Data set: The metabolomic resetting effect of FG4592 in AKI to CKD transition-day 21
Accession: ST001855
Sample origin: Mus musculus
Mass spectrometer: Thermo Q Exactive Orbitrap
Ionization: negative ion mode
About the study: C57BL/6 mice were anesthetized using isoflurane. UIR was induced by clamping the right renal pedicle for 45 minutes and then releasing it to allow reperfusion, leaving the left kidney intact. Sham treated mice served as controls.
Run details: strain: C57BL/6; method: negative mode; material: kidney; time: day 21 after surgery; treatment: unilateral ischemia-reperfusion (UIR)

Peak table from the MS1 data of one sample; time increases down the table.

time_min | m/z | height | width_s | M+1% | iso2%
0.51 | 255.072 | 5.5e5 | 3 | - | -
0.51 | 112.050 | 4.2e5 | 3 | - | -
0.51 | 269.212 | 3.7e5 | 3 | - | -
0.51 | 143.034 | 3.4e5 | 13 | - | -
0.51 | 146.023 | 2.8e5 | 3 | - | -
0.51 | 126.018 | 2.5e5 | 3 | - | -
0.51 | 112.998 | 2.0e5 | 3 | - | -
0.51 | 128.070 | 2.0e5 | 3 | - | -
0.51 | 113.023 | 1.9e5 | 5 | - | -
0.51 | 198.032 | 1.9e5 | 11 | - | -
0.51 | 297.119 | 1.7e5 | 6 | - | -
0.51 | 446.969 | 1.3e5 | 3 | - | -
0.51 | 151.014 | 1.3e5 | 16 | - | -
0.51 | 287.089 | 1.1e5 | 9 | - | -
0.51 | 140.034 | 1.1e5 | 53 | - | -
0.51 | 233.154 | 1.1e5 | 3 | - | -
0.51 | 153.029 | 1.0e5 | 23 | - | -
0.51 | 163.050 | 9.8e4 | 5 | - | -
0.51 | 141.018 | 9.2e4 | 40 | - | -
0.51 | 127.050 | 8.4e4 | 8 | - | -
0.51 | 139.050 | 7.8e4 | 15 | - | -
0.51 | 211.061 | 7.6e4 | 11 | - | -
0.51 | 277.145 | 7.4e4 | 6 | - | -
0.51 | 135.019 | 6.9e4 | 5 | - | -
0.51 | 126.904 | 6.4e4 | 5 | - | -
0.51 | 178.993 | 6.1e4 | 5 | - | -
0.51 | 169.086 | 5.6e4 | 3 | - | -
0.51 | 152.001 | 5.0e4 | 8 | - | -
0.51 | 200.056 | 4.9e4 | 6 | - | -
0.51 | 92.672 | 4.8e4 | 8 | - | -
0.51 | 176.034 | 4.8e4 | 9 | - | -
0.51 | 155.034 | 4.6e4 | 9 | - | -
0.51 | 162.055 | 4.4e4 | 15 | - | -
0.51 | 173.045 | 4.0e4 | 31 | - | -
0.54 | 84.950 | 3.6e5 | 5 | - | -
0.54 | 148.042 | 3.6e5 | 15 | - | -
0.54 | 147.044 | 5.1e4 | 6 | - | -
0.56 | 121.028 | 6.4e5 | 9 | 8 | -
0.56 | 136.890 | 6.0e5 | 5 | - | -
0.56 | 118.049 | 3.2e5 | 13 | - | -
